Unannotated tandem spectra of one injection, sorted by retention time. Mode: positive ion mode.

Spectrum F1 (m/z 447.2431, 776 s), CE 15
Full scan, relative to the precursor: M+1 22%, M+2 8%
105.070/0.08
109.100/0.06
165.088/0.18
222.144/0.74
223.154/0.06
250.157/0.05
250.307/0.05
267.163/0.08
268.153/0.09
279.119/0.10
386.291/0.05
387.178/0.08
387.190/0.11
388.168/1.00
388.196/0.11
389.162/0.05
389.174/0.18
447.243/0.19

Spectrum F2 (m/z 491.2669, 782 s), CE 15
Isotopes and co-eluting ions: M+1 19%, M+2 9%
114.906/0.06
121.098/0.11
131.862/0.08
191.102/0.08
199.851/0.06
234.115/0.06
266.169/0.08
276.153/0.13
292.997/0.12
340.407/0.16
340.758/0.06
386.194/0.17
414.188/0.08
431.214/0.07
432.196/1.00
433.198/0.20
434.202/0.07
491.266/0.41

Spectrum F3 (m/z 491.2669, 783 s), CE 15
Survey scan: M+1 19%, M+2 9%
94.077/0.05
140.031/0.05
147.099/0.05
192.111/0.05
208.132/0.07
276.148/0.05
294.162/0.11
312.170/0.06
353.408/0.05
358.071/0.05
386.200/0.07
432.195/1.00
433.197/0.40
434.241/0.09
460.951/0.08
466.154/0.05
486.460/0.05
491.267/0.48

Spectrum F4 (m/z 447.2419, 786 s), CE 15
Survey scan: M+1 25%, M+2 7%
117.136/0.09
137.095/0.07
165.089/0.25
188.013/0.12
194.150/0.06
206.936/0.07
216.924/0.09
222.140/0.13
222.146/0.27
249.153/0.06
387.181/0.08
387.192/0.08
388.172/1.00
388.193/0.10
389.170/0.23
389.182/0.14
426.350/0.09
447.242/0.41

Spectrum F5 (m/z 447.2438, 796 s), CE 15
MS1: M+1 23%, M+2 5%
93.955/0.07
164.107/0.07
165.088/0.19
194.113/0.12
222.143/0.43
223.149/0.11
260.094/0.08
268.147/0.06
387.182/0.12
387.189/0.19
388.170/1.00
389.172/0.16
390.181/0.08
401.752/0.06
435.681/0.07
443.668/0.08
444.208/0.07
447.243/0.21

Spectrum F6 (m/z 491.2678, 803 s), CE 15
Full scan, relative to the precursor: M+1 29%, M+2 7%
107.084/0.06
168.064/0.09
191.101/0.06
192.138/0.06
266.165/0.06
294.158/0.09
294.165/0.21
326.023/0.11
414.187/0.27
415.189/0.07
432.194/1.00
433.190/0.08
433.204/0.23
434.196/0.14
436.195/0.07
448.140/0.06
465.431/0.10
491.271/0.68

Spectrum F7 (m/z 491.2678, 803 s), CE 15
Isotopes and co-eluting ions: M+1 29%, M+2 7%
105.069/0.07
110.060/0.09
126.091/0.07
142.085/0.07
145.100/0.06
191.105/0.07
266.169/0.11
276.156/0.14
294.162/0.26
296.086/0.08
415.188/0.10
431.188/0.07
432.192/1.00
432.200/0.56
433.198/0.25
434.188/0.09
491.262/0.24
491.272/0.28

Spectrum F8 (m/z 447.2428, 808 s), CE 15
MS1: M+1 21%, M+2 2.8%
109.098/0.07
137.093/0.10
164.101/0.06
165.088/0.10
204.138/0.05
222.145/0.52
223.149/0.06
249.155/0.08
268.152/0.05
328.676/0.05
370.157/0.05
387.186/0.14
388.167/1.00
388.190/0.14
389.172/0.19
390.169/0.14
390.181/0.05
447.243/0.15

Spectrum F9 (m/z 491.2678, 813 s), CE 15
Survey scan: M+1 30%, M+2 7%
145.102/0.06
168.062/0.04
182.086/0.05
191.104/0.08
230.151/0.06
248.161/0.05
276.152/0.07
277.156/0.08
294.164/0.16
295.168/0.05
391.170/0.05
414.180/0.14
414.186/0.09
432.194/1.00
433.198/0.20
434.188/0.05
434.200/0.05
491.268/0.47

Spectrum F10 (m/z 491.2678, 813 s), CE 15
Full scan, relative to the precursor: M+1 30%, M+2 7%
105.067/0.04
122.056/0.04
139.087/0.04
140.070/0.07
163.107/0.09
191.102/0.10
192.104/0.03
236.130/0.04
237.113/0.06
277.159/0.05
294.162/0.13
294.171/0.07
386.197/0.05
387.196/0.05
432.196/1.00
433.196/0.41
434.195/0.07
491.266/0.37

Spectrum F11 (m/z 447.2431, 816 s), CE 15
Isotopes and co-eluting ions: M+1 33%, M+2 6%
97.099/0.04
107.066/0.07
165.088/0.25
193.131/0.06
194.116/0.06
204.134/0.06
206.035/0.04
222.144/0.83
223.146/0.05
249.156/0.04
387.186/0.17
388.172/1.00
388.195/0.22
389.163/0.04
389.176/0.21
390.169/0.09
428.380/0.06
447.241/0.20

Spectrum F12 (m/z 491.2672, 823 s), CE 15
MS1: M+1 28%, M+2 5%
145.098/0.05
190.119/0.06
248.162/0.04
266.174/0.04
266.756/0.05
267.172/0.05
276.154/0.07
294.164/0.13
312.167/0.05
349.390/0.04
415.185/0.04
432.194/1.00
433.194/0.15
433.204/0.10
434.201/0.08
449.918/0.06
491.263/0.11
491.274/0.26

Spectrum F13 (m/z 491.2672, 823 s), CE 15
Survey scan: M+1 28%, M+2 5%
103.053/0.04
153.112/0.04
163.108/0.13
191.103/0.07
192.107/0.05
266.169/0.05
276.153/0.08
294.163/0.26
386.186/0.07
386.198/0.09
414.183/0.04
432.197/1.00
433.197/0.17
433.697/0.04
434.195/0.03
434.212/0.04
467.857/0.04
491.263/0.27

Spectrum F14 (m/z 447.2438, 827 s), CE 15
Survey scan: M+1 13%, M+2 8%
86.871/0.07
91.053/0.06
112.073/0.11
124.074/0.12
133.099/0.05
164.105/0.12
165.087/0.08
222.145/0.50
233.130/0.05
242.080/0.05
249.154/0.11
269.169/0.05
387.186/0.18
388.171/1.00
389.163/0.07
389.175/0.37
390.166/0.09
447.241/0.16

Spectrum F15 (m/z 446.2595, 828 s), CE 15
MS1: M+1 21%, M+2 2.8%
97.100/0.05
105.070/0.06
112.071/0.05
119.083/0.06
165.085/0.05
165.095/0.06
221.160/0.09
222.147/0.30
242.078/0.06
249.153/0.14
387.184/0.27
387.192/0.20
388.171/1.00
388.191/0.08
389.171/0.24
389.184/0.08
390.174/0.07
446.259/0.09

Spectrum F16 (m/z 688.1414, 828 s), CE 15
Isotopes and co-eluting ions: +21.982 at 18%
73.964/0.07
88.020/0.05
136.059/0.23
158.023/0.05
159.056/0.14
184.089/0.04
243.109/0.08
261.121/1.00
262.121/0.20
263.119/0.05
263.128/0.05
313.011/0.05
341.360/0.05
348.064/0.15
492.841/0.04
597.669/0.06
612.839/0.04
630.147/0.06

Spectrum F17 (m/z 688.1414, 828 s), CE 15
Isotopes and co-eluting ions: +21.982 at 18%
72.042/0.03
88.022/0.03
130.083/0.03
136.059/0.22
157.029/0.07
184.089/0.05
243.112/0.13
261.121/1.00
262.117/0.06
262.123/0.14
263.116/0.06
263.123/0.04
348.064/0.26
349.069/0.06
357.134/0.04
519.365/0.05
613.308/0.03
688.144/0.15

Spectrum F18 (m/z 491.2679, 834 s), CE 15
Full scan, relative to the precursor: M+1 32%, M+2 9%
107.084/0.04
112.074/0.04
138.088/0.06
162.125/0.05
163.112/0.04
168.064/0.04
190.116/0.04
191.103/0.04
248.164/0.05
266.168/0.06
276.153/0.07
294.165/0.19
316.039/0.04
386.188/0.08
414.188/0.09
432.197/1.00
433.201/0.28
491.267/0.36

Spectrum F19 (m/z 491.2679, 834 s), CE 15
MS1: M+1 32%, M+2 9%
107.085/0.04
135.113/0.04
153.112/0.07
163.109/0.06
191.102/0.12
192.107/0.03
207.118/0.03
266.168/0.04
276.156/0.10
294.162/0.17
313.174/0.04
354.099/0.04
386.193/0.08
414.184/0.07
432.195/1.00
433.194/0.19
434.203/0.07
491.262/0.25

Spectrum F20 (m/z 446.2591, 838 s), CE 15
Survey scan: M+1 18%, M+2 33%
117.136/0.11
137.091/0.08
164.102/0.07
164.107/0.07
165.086/0.09
193.130/0.08
222.144/0.38
230.000/0.07
242.752/0.09
249.151/0.13
364.098/0.07
367.691/0.09
387.186/0.86
388.170/1.00
388.188/0.18
389.174/0.22
389.186/0.09
446.255/0.19

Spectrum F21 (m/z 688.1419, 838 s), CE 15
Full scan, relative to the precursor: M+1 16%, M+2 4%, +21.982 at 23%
131.071/0.06
136.060/0.26
141.051/0.04
159.055/0.06
184.093/0.09
217.203/0.04
245.244/0.04
261.123/1.00
262.124/0.12
262.130/0.06
263.115/0.04
348.064/0.13
505.576/0.04
526.861/0.04
600.833/0.04
665.527/0.04
681.755/0.03
688.138/0.11

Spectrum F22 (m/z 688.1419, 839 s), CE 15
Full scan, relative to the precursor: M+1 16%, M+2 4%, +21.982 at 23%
72.045/0.08
136.036/0.04
136.059/0.20
141.064/0.05
142.084/0.04
184.093/0.08
245.082/0.04
261.121/1.00
262.124/0.19
284.963/0.04
308.263/0.03
348.066/0.27
462.483/0.06
580.428/0.05
614.663/0.04
628.316/0.07
668.911/0.05
688.139/0.13

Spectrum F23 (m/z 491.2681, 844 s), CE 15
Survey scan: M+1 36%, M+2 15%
164.112/0.06
191.102/0.12
195.222/0.06
248.157/0.07
269.083/0.06
294.164/0.19
332.783/0.08
355.332/0.06
366.846/0.11
414.190/0.08
432.197/1.00
432.999/0.07
433.197/0.24
433.207/0.10
455.804/0.07
469.217/0.06
479.987/0.06
491.267/0.64

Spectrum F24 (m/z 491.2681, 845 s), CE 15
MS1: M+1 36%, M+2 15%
153.112/0.06
162.126/0.10
163.109/0.11
191.102/0.05
249.163/0.05
276.154/0.09
294.164/0.20
414.184/0.10
421.410/0.06
431.183/0.05
432.198/1.00
433.194/0.13
433.205/0.08
434.193/0.08
434.202/0.06
440.199/0.05
472.731/0.05
491.271/0.30

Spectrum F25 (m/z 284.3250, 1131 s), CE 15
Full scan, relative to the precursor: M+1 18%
71.971/0.17
77.096/0.08
110.983/0.08
152.031/0.12
153.112/0.08
176.955/0.12
182.882/0.10
188.191/0.18
192.204/0.10
223.890/0.08
236.739/0.08
237.946/0.07
238.869/0.20
242.065/0.08
246.145/0.07
267.992/0.10
275.158/0.07
284.326/1.00

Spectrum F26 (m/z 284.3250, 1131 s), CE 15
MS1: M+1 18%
61.026/0.03
64.940/0.04
69.045/0.06
83.977/0.04
151.992/0.03
184.992/0.04
194.115/0.11
203.186/0.05
227.975/0.03
241.214/0.03
254.208/0.05
271.939/0.03
274.970/0.07
284.327/1.00

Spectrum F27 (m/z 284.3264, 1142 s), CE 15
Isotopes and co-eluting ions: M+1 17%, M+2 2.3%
94.051/0.04
117.136/0.04
140.875/0.16
153.088/0.10
153.172/0.06
179.147/0.10
179.194/0.05
184.168/0.03
203.188/0.03
226.917/0.07
247.154/0.04
257.158/0.09
271.702/0.04
272.825/0.05
282.163/0.05
284.325/1.00

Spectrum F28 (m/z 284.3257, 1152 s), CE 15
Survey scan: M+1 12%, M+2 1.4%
67.033/0.11
70.001/0.07
94.860/0.06
106.055/0.07
132.143/0.07
144.857/0.06
149.165/0.05
154.202/0.11
178.891/0.06
181.051/0.07
196.874/0.09
211.127/0.05
247.035/0.06
259.720/0.12
260.248/0.05
267.215/0.06
268.940/0.07
284.324/1.00

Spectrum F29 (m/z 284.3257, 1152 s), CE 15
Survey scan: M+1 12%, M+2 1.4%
146.977/0.03
166.923/0.06
185.955/0.04
200.107/0.07
206.980/0.04
230.205/0.08
237.009/0.14
243.848/0.04
248.236/0.05
284.324/1.00

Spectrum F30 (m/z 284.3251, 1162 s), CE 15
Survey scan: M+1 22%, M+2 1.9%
66.938/0.05
73.951/0.06
76.099/0.04
87.069/0.04
97.953/0.04
115.858/0.05
125.910/0.04
129.857/0.06
145.918/0.05
163.844/0.08
204.234/0.04
208.160/0.06
208.179/0.05
224.740/0.04
262.106/0.05
267.716/0.04
281.037/0.07
284.327/1.00

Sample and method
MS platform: Waters SYNAPT G2-S
